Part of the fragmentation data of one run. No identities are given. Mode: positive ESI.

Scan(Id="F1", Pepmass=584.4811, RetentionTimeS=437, mz=[133.087,161.116,177.111,221.138,265.169,283.264,284.268,285.279,286.285,296.160,309.185,311.293,316.694,318.661,329.303,337.704,353.217,371.228,372.227,393.254,567.449,568.453,570.455,575.885,576.382,578.368,579.362,584.474], intensity=[139,46,95,65,59,288,109,200,45,33,31,57,31,31,71,34,38,125,46,38,569,193,39,84,68,64,38,1000])

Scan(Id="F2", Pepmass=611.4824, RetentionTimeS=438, mz=[117.092,133.086,177.113,179.132,199.126,221.138,241.249,243.150,265.167,283.262,284.267,285.276,296.153,311.293,327.204,329.306,337.104,371.227,416.249,435.372,479.386,595.456,600.384,600.880,601.385,608.892,609.389,609.892], intensity=[231,508,495,131,237,216,122,134,237,1000,198,231,100,237,134,277,106,128,192,112,131,158,286,134,137,228,346,119])

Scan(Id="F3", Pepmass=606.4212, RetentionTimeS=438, mz=[89.061,133.087,133.106,141.034,168.105,177.118,243.152,256.160,283.263,284.267,292.208,309.182,311.293,331.170,339.716,357.432,367.199,456.454,461.266,523.396,597.904,598.062,598.712,598.911,603.371,603.416,603.856,604.411], intensity=[97,243,97,105,112,187,90,101,1000,584,109,105,210,94,97,97,131,97,139,101,105,97,97,165,124,180,94,187])

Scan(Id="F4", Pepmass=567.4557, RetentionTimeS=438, mz=[117.092,131.068,133.087,177.111,178.117,187.036,197.224,221.138,222.141,239.151,240.124,241.252,265.167,269.248,283.263,284.268,285.282,309.185,311.287,329.301,330.308,371.230,373.231,479.394,523.424,552.406,556.366,564.340], intensity=[95,85,232,206,111,61,87,220,102,59,61,76,90,135,1000,196,116,71,168,175,66,213,83,59,69,73,106,87])

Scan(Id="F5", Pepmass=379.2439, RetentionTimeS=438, mz=[105.033,157.031,165.070,177.070,178.079,203.074,204.081,205.081,206.096,232.076,233.080,250.087,251.089,268.102], intensity=[57,21,20,62,26,82,136,60,27,256,47,1000,157,21])

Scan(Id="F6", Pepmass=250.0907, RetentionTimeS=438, mz=[96.981,98.978,101.040,105.035,107.085,116.058,138.044,151.056,155.065,176.063,177.065,178.079,183.079,184.057,188.051,192.047,195.082,201.058,202.064,203.075,204.080,205.085,206.091,231.210,232.077,233.081,234.082,250.088], intensity=[31,39,31,34,41,34,29,31,38,137,101,60,50,31,28,35,31,34,43,148,183,91,28,48,1000,238,29,245])

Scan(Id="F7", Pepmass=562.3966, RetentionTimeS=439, mz=[99.044,111.041,133.086,175.134,232.072,281.242,283.263,284.265,285.271,287.061,287.145,300.235,313.273,347.165,479.254,543.389,553.874,554.376,554.869,555.384,555.709,556.355,557.402,559.291,559.403,560.294,560.423,560.655], intensity=[49,25,64,49,24,35,1000,111,24,30,41,25,34,41,27,27,160,209,55,39,25,71,25,42,33,25,28,27])

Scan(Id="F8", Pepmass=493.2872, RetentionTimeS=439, mz=[121.105,125.095,177.109,195.119,283.175,391.343,392.347,393.347,413.323,414.327,415.332,455.340,479.396,490.358], intensity=[20,31,30,32,58,27,25,37,1000,266,40,25,151,22])

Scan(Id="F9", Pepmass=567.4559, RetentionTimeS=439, mz=[133.086,161.116,167.055,175.138,177.112,188.103,218.111,221.138,252.128,275.147,283.262,284.268,285.274,309.195,329.306,371.227,392.182,393.259,415.274,486.263,523.432,556.354,556.847,557.355,564.864,565.367,565.866,567.448], intensity=[125,58,58,70,116,58,60,102,63,60,1000,283,169,60,72,269,67,60,102,81,65,130,114,74,160,86,70,186])

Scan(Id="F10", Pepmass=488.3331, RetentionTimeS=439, mz=[98.058,133.089,143.002,143.107,158.095,177.116,195.123,196.131,197.231,203.182,243.231,262.244,285.276,312.244,327.278,358.142,391.341,392.346,393.349,395.350,408.370,427.162,443.193,449.299,464.161,471.307], intensity=[23,45,26,21,21,23,135,41,43,22,31,21,31,24,26,22,1000,326,50,21,82,28,21,23,21,21])

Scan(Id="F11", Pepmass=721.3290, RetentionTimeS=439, mz=[95.087,105.033,117.091,133.085,163.077,177.089,204.080,232.075,250.086,250.187,267.266,271.169,287.145,311.297,321.196,328.210,365.137,378.201,406.296,466.340,605.383,708.952,709.969,710.953,717.497,718.968,719.431,721.319], intensity=[70,106,142,106,70,86,181,206,220,72,111,78,70,125,75,81,176,106,84,86,89,97,86,84,84,136,89,1000])

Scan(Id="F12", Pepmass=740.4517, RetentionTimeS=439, mz=[105.032,171.140,181.088,182.098,203.075,204.080,205.082,227.200,232.076,233.080,250.087,251.090,252.093,263.230,311.296,327.760,362.211,363.223,379.238,379.283,380.238,380.288,384.194,385.192,730.485,734.457,736.477,738.556], intensity=[120,125,47,61,45,292,70,85,942,252,1000,169,75,43,125,45,296,91,140,289,81,47,846,91,53,51,45,55])

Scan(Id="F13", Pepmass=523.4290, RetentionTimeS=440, mz=[99.043,107.088,113.064,125.133,131.070,133.087,139.116,141.167,177.113,217.107,221.140,239.146,239.240,269.246,283.172,283.262,284.182,284.268,285.280,327.200,328.201,329.304,349.727,393.719,508.005,520.806,521.220,521.346], intensity=[70,76,76,113,110,572,68,99,344,70,141,113,90,110,99,1000,99,394,290,279,93,85,101,68,73,104,130,104])

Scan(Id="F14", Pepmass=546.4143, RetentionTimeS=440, mz=[105.070,111.042,112.046,133.090,134.094,177.115,219.128,229.149,237.169,237.221,247.124,254.029,274.138,283.263,284.267,285.267,296.146,309.188,311.296,393.727,415.219,437.233,525.437,526.423,534.839,535.329,543.530,544.459], intensity=[63,71,57,87,57,60,98,57,60,66,57,76,82,1000,249,79,66,63,90,68,66,60,71,123,120,63,66,98])

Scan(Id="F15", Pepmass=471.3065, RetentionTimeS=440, mz=[115.075,133.087,151.102,169.016,171.064,177.113,195.125,196.124,203.113,219.263,245.193,247.249,277.149,278.154,283.271,289.170,297.259,301.252,319.253,391.183,391.342,392.346,393.347,409.192,410.201,427.208,453.324,469.319], intensity=[47,82,49,49,56,87,365,111,47,54,47,56,73,52,52,54,49,49,52,94,1000,224,82,106,52,49,68,92])

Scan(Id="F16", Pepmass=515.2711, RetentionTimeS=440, mz=[126.102,127.156,135.114,141.085,177.084,177.111,189.091,190.126,221.134,243.116,265.211,269.127,283.264,284.266,285.154,307.178,311.256,337.284,371.252,389.266,390.786,398.280,415.355,436.399,445.397,455.321,476.319,513.349], intensity=[85,106,170,89,97,93,106,85,110,161,93,97,1000,148,97,102,97,89,119,102,93,153,119,174,89,136,97,530])

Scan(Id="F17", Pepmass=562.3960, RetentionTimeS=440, mz=[99.045,121.098,157.087,186.129,204.157,283.264,284.268,300.187,300.931,311.294,320.213,329.869,344.249,359.717,379.297,397.191,441.257,453.032,456.819,500.985,518.344,553.364,553.700,553.872,554.378,555.885,556.376,562.388], intensity=[126,85,85,93,96,1000,367,85,93,107,89,81,89,81,93,89,122,96,85,81,89,93,89,200,156,163,89,530])

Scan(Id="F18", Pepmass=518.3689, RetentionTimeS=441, mz=[117.093,125.059,133.086,175.129,177.108,281.254,283.263,284.267,349.182,392.683,436.400,476.223,479.248,501.340,501.375,509.850,510.352,510.852,512.328,512.825,513.329,513.830,515.260,515.366,516.265,516.371,516.704,518.363], intensity=[33,49,78,39,35,39,1000,202,34,32,51,49,50,69,36,595,250,81,352,166,41,37,84,43,119,48,34,564])

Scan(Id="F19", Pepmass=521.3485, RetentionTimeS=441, mz=[133.086,173.080,177.113,237.224,283.263,284.269,285.268,328.686,338.205,345.265,391.204,416.275,505.338,509.852,509.992,510.354,510.853,511.353,511.849,512.324,512.830,513.327,513.839,514.343,518.361,518.862,519.367,521.343], intensity=[60,39,65,42,1000,259,57,42,42,39,52,44,58,238,39,141,162,60,75,178,194,60,63,42,266,246,86,243])

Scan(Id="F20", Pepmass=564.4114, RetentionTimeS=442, mz=[86.018,118.098,123.119,133.087,134.086,144.081,175.137,177.112,205.155,232.120,265.160,283.263,283.355,284.268,295.056,295.175,360.271,408.250,530.946,555.893,556.387,558.372,558.869,561.381,561.416,561.911,562.894,564.405], intensity=[44,44,50,117,42,42,46,90,48,52,48,1000,42,192,42,52,44,48,48,261,257,96,100,50,77,65,56,731])

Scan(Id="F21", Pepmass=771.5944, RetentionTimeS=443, mz=[102.070,115.112,117.093,124.079,133.083,173.154,174.153,175.134,177.110,199.143,221.136,231.194,232.201,243.152,249.208,289.230,291.211,307.251,311.293,330.237,339.709,347.276,361.986,371.102,397.226,483.350,751.999,767.460], intensity=[150,336,104,107,146,1000,146,114,121,96,125,389,114,96,121,111,107,107,204,93,104,111,104,100,157,129,111,114])

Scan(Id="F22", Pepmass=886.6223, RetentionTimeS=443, mz=[113.062,133.088,135.089,155.070,175.133,177.113,199.028,221.136,281.063,283.263,284.267,285.268,292.248,311.298,397.226,465.241,541.395,580.524,584.396,592.402,795.714,808.010,869.001,869.580,870.138,870.596,882.580,886.611], intensity=[45,42,27,44,27,29,27,27,25,1000,307,65,28,34,29,28,29,36,27,28,28,40,28,162,27,75,32,760])

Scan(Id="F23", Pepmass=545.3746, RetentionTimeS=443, mz=[102.065,103.078,133.085,141.116,283.263,284.266,298.161,311.291,419.738,421.235,460.813,507.283,525.294,533.877,534.381,534.884,535.376,536.102,536.355,536.852,537.850,539.002,542.388,542.893,543.341,543.392,543.456,545.368], intensity=[45,42,77,49,1000,243,45,49,45,49,49,44,61,136,114,101,75,63,108,128,58,44,381,418,122,219,49,444])

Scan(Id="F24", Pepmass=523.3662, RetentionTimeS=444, mz=[99.045,133.087,157.102,210.117,221.134,239.239,244.145,252.156,283.263,284.267,285.270,318.203,487.338,511.861,512.365,512.866,513.362,514.343,514.845,515.340,520.329,520.375,520.876,521.212,521.378], intensity=[24,60,24,26,49,35,26,25,1000,177,30,27,33,162,153,73,43,166,103,30,34,275,229,33,77])

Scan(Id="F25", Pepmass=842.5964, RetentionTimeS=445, mz=[109.063,111.045,117.095,138.133,153.056,155.080,169.159,185.091,283.221,283.263,284.267,305.164,311.293,312.293,320.220,357.210,368.732,481.261,591.301,637.350,716.463,744.489,825.556,826.565,827.570,833.044,836.497,839.124], intensity=[22,21,21,21,25,24,26,25,21,1000,165,23,51,26,26,23,21,21,29,25,22,21,206,90,27,32,24,37])

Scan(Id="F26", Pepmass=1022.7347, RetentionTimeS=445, mz=[117.093,125.090,131.070,133.079,177.113,201.171,237.221,249.157,265.166,283.264,284.270,303.271,348.976,559.281,560.298,561.284,675.478,716.984,720.000,812.169,828.477,839.138,891.559,992.423,1005.678,1019.656,1020.602,1022.720], intensity=[62,57,82,65,47,52,80,47,52,836,177,50,57,52,42,65,47,50,50,52,47,57,99,57,65,82,45,1000])

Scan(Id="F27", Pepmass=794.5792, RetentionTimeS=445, mz=[116.116,175.158,231.193,283.264,284.267,311.294,365.125,387.265,455.314,563.369,781.536,782.558,786.469,789.854,790.609,791.619,792.302,794.569], intensity=[16,16,13,136,25,44,13,16,13,13,35,13,14,13,38,42,12,1000])

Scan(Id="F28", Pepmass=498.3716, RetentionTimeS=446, mz=[95.087,97.100,117.091,132.069,133.085,177.088,221.139,239.237,276.159,283.264,284.268,285.273,364.279,370.779,373.277,392.746,441.282,457.327,465.261,489.793,489.853,490.355,490.853,491.360,492.330,492.829,493.333,495.339], intensity=[29,50,29,29,109,35,29,34,31,1000,233,40,29,30,30,29,46,59,44,29,227,263,40,41,190,136,29,59])

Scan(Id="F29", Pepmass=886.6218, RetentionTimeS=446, mz=[129.055,133.087,211.127,231.164,243.128,276.159,282.070,283.264,284.272,285.261,297.163,305.154,364.074,382.219,451.295,481.270,492.090,564.773,603.370,803.532,818.454,869.597,870.597,878.499,882.953,884.490,884.738,886.609], intensity=[90,106,90,78,90,102,78,1000,188,98,78,78,94,86,94,82,118,90,86,129,82,98,114,82,98,102,82,847])

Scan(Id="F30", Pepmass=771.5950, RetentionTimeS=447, mz=[115.112,116.117,117.091,118.093,124.085,159.136,173.154,174.156,175.132,204.108,217.175,231.194,232.194,233.175,234.175,251.184,273.203,289.235,290.236,291.217,311.292,347.280,348.281,349.256,365.140,367.273,405.312,425.310], intensity=[256,145,267,56,53,88,1000,154,224,51,75,615,120,94,70,79,51,117,85,85,68,109,77,73,56,60,98,60])

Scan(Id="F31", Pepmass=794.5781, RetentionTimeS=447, mz=[117.097,135.109,173.155,174.156,227.134,232.129,233.199,265.166,268.097,271.228,273.169,277.114,283.263,284.264,311.294,333.187,349.180,390.939,587.420,617.654,621.435,631.587,736.104,781.532,782.533,790.618,791.617,794.568], intensity=[16,15,15,27,16,15,27,15,16,15,17,15,421,42,42,19,15,15,21,15,20,17,15,62,27,76,44,1000])

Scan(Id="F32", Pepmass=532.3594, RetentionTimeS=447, mz=[115.073,119.084,124.045,133.087,201.089,224.121,240.149,255.880,275.149,284.152,287.199,307.119,309.278,310.300,311.295,332.206,365.213,435.367,436.375,437.368,452.396,453.397,479.326,494.965,511.369,514.401,523.851,530.349], intensity=[39,65,42,39,40,42,50,44,39,54,54,42,108,42,77,46,40,1000,345,42,474,129,44,40,39,39,42,77])

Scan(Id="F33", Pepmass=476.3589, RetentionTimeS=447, mz=[95.086,96.090,99.045,117.962,125.059,133.086,189.095,204.182,261.183,283.264,284.266,306.151,337.163,341.286,349.158,381.325,385.212,415.387,421.361,459.321,467.835,468.341,468.849,469.341,470.317,470.816,471.364,474.323], intensity=[56,54,51,51,51,100,54,47,47,1000,196,51,56,47,49,51,56,47,67,60,473,225,58,51,301,183,51,60])

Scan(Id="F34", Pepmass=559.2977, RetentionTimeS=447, mz=[109.104,142.937,155.097,177.119,193.151,198.078,203.918,221.069,236.141,248.100,265.169,271.697,283.175,283.264,301.214,309.280,311.292,340.233,345.231,383.238,437.236,439.355,489.302,500.518,520.334,546.361,551.312,556.849], intensity=[339,678,357,357,339,357,375,429,357,393,357,482,357,411,464,661,1000,446,375,357,464,411,357,411,429,446,357,375])

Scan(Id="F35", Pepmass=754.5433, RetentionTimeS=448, mz=[115.113,175.133,177.111,199.121,232.135,283.263,284.267,298.735,300.738,308.148,309.188,311.295,316.269,321.107,353.230,365.133,397.880,543.389,737.504,738.509,739.506,740.511,751.566,751.732,752.069,752.416,752.935,752.983], intensity=[46,75,55,48,48,1000,260,41,43,45,58,119,38,40,38,164,38,61,619,156,68,55,61,45,75,48,41,41])

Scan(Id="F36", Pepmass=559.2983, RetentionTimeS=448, mz=[95.089,127.075,133.087,155.095,155.174,164.029,164.126,194.047,223.056,230.143,243.152,254.244,266.109,283.269,286.284,288.181,303.224,309.280,439.340,455.337,464.980,479.389,480.413,481.410,519.034,527.383,556.389,559.290], intensity=[67,62,77,55,57,60,74,53,50,62,53,53,53,57,62,57,67,81,72,110,65,69,62,55,55,57,60,1000])

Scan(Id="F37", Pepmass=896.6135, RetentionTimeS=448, mz=[159.101,173.086,185.143,227.203,229.038,255.231,264.212,281.183,283.263,283.298,284.265,285.273,311.292,312.294,363.187,394.264,433.159,559.294,631.447,639.364,722.355,766.412,779.023,875.624,892.648,893.642,894.118,894.955], intensity=[217,227,217,371,227,227,217,227,990,217,753,629,248,279,227,227,227,309,258,650,237,227,237,258,990,1000,227,237])

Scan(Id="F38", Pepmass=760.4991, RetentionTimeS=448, mz=[91.053,112.039,117.089,155.070,195.126,265.995,283.268,305.869,311.230,311.293,312.293,321.748,437.236,503.324,504.243,543.303,586.018,630.303,680.432,703.483,740.503,744.489,745.428,753.006,753.511,755.465,756.524,758.492], intensity=[221,232,242,242,263,263,221,274,221,1000,432,221,221,221,305,242,221,242,232,358,284,295,316,569,232,326,337,263])

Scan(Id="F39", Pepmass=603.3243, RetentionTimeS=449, mz=[133.087,142.939,162.107,177.108,205.765,221.080,237.068,239.085,243.122,276.172,283.257,286.169,294.711,309.273,310.280,325.217,347.261,391.266,392.279,479.341,483.367,484.378,499.357,525.462,556.610,570.238,601.358,603.316], intensity=[38,35,26,25,24,37,27,29,31,24,29,23,23,45,30,24,32,26,32,27,107,26,31,24,26,26,27,1000])

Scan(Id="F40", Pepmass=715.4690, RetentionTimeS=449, mz=[102.070,104.074,119.087,124.125,141.114,177.093,177.115,283.265,284.264,287.186,311.292,312.298,330.198,357.702,402.239,451.042,459.213,501.568,509.790,620.484,695.489,700.952,708.967,709.465,711.920,712.514,713.466,715.460], intensity=[75,64,67,61,99,110,83,150,67,64,115,107,78,75,64,72,83,78,72,61,64,70,99,94,67,136,78,1000])

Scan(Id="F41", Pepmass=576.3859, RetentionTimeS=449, mz=[116.082,121.100,123.119,155.102,177.115,178.115,209.118,229.147,229.212,243.149,252.179,283.164,283.266,285.286,305.154,305.675,309.280,319.175,337.100,369.209,369.270,418.269,479.393,480.399,481.004,496.420,497.425,501.379], intensity=[103,103,95,111,140,165,111,99,103,259,115,148,99,107,99,103,749,115,111,132,128,103,983,226,103,1000,481,152])

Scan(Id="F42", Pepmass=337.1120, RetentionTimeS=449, mz=[149.022,185.013,193.057,198.131,308.898,333.069,335.239], intensity=[1000,963,741,741,852,778,703])

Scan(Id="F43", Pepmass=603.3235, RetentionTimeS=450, mz=[107.011,114.105,117.095,142.937,144.938,151.033,165.090,190.900,223.146,239.090,261.106,276.182,337.111,340.185,348.252,365.135,398.311,407.250,479.252,479.377,483.362,499.363,500.358,505.440,523.420,524.446,525.444,603.315], intensity=[30,22,24,22,22,46,25,24,24,48,24,24,24,28,37,46,28,25,25,24,109,56,23,24,33,43,25,1000])

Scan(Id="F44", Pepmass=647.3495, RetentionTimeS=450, mz=[115.075,117.091,144.935,149.059,169.071,177.111,195.059,239.090,258.149,279.831,283.280,285.726,293.211,306.910,309.133,317.795,337.109,337.156,364.381,366.205,370.234,384.219,415.287,527.391,528.385,608.969,644.528,645.398], intensity=[229,229,219,229,260,219,250,365,240,302,229,281,260,229,219,240,292,271,219,219,385,302,375,1000,385,260,260,292])

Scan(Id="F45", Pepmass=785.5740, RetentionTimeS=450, mz=[115.114,133.086,135.119,145.097,205.121,233.172,283.263,284.267,289.248,299.092,311.209,311.292,312.299,315.227,318.206,323.191,337.222,338.113,339.178,377.271,414.881,415.343,439.817,486.237,708.439,777.495,782.998,785.564], intensity=[82,155,62,62,57,54,1000,405,54,64,59,170,95,57,64,59,54,62,59,54,54,77,62,59,57,77,72,222])

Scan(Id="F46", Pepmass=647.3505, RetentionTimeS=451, mz=[133.086,142.940,151.037,157.084,177.112,195.062,221.077,221.137,239.086,265.103,265.166,287.145,309.124,311.295,337.105,391.280,439.333,483.360,523.352,527.392,528.398,543.387,567.382,568.387,568.472,609.430,644.500,647.341], intensity=[22,24,27,14,14,17,12,14,22,19,18,12,12,12,13,13,14,12,13,114,40,27,18,12,12,14,17,1000])

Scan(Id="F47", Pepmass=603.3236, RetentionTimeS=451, mz=[111.113,124.083,135.042,142.945,169.045,172.104,191.106,197.133,233.173,239.148,251.238,266.109,287.166,301.176,340.240,391.277,411.337,481.806,483.363,499.363,523.345,523.424,524.346,524.435,583.071,585.496,592.354,601.105], intensity=[274,342,288,507,274,315,493,274,315,315,301,274,329,301,301,384,288,315,849,384,520,1000,301,370,315,384,342,301])

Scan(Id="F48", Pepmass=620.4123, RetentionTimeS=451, mz=[75.891,124.990,133.088,152.125,159.119,177.092,177.117,195.029,201.125,201.151,213.090,243.065,243.950,265.082,283.265,285.273,309.188,325.197,346.196,523.419,524.421,534.157,540.448,541.451,545.402,570.874,599.911,607.375], intensity=[44,48,70,44,48,79,46,46,44,81,48,44,44,44,83,66,83,57,48,406,219,50,1000,329,540,53,48,50])

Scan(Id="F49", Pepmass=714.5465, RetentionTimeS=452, mz=[97.102,133.085,221.141,242.208,283.263,284.265,285.266,309.185,311.297,415.340,419.232,633.452,634.445,647.339,697.510,698.508,699.519], intensity=[25,58,25,20,1000,227,23,29,29,20,22,57,22,25,138,84,28])

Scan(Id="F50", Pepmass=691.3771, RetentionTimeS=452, mz=[142.939,151.039,195.058,210.122,237.073,239.089,243.155,283.117,294.257,295.128,302.866,309.131,341.209,365.992,391.276,424.728,439.334,571.421,572.419,573.430,587.417,589.426,590.437,591.437,603.314,611.412,612.416,691.369], intensity=[47,21,24,23,24,77,18,42,26,18,18,40,21,20,18,18,19,265,58,25,27,24,39,57,20,37,21,1000])

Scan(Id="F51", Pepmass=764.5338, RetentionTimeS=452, mz=[139.081,161.091,173.099,183.122,215.143,248.179,283.269,285.266,311.298,326.150,329.172,347.233,375.281,401.274,453.337,457.312,464.247,505.954,508.381,522.882,638.370,642.914,695.392,756.980,760.557,761.181,761.562,762.020], intensity=[407,370,370,426,481,481,370,685,870,370,370,463,611,389,370,407,407,370,407,444,389,370,389,370,555,389,1000,407])

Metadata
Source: Homo sapiens
MS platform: maXis
Material: skin swab
Title: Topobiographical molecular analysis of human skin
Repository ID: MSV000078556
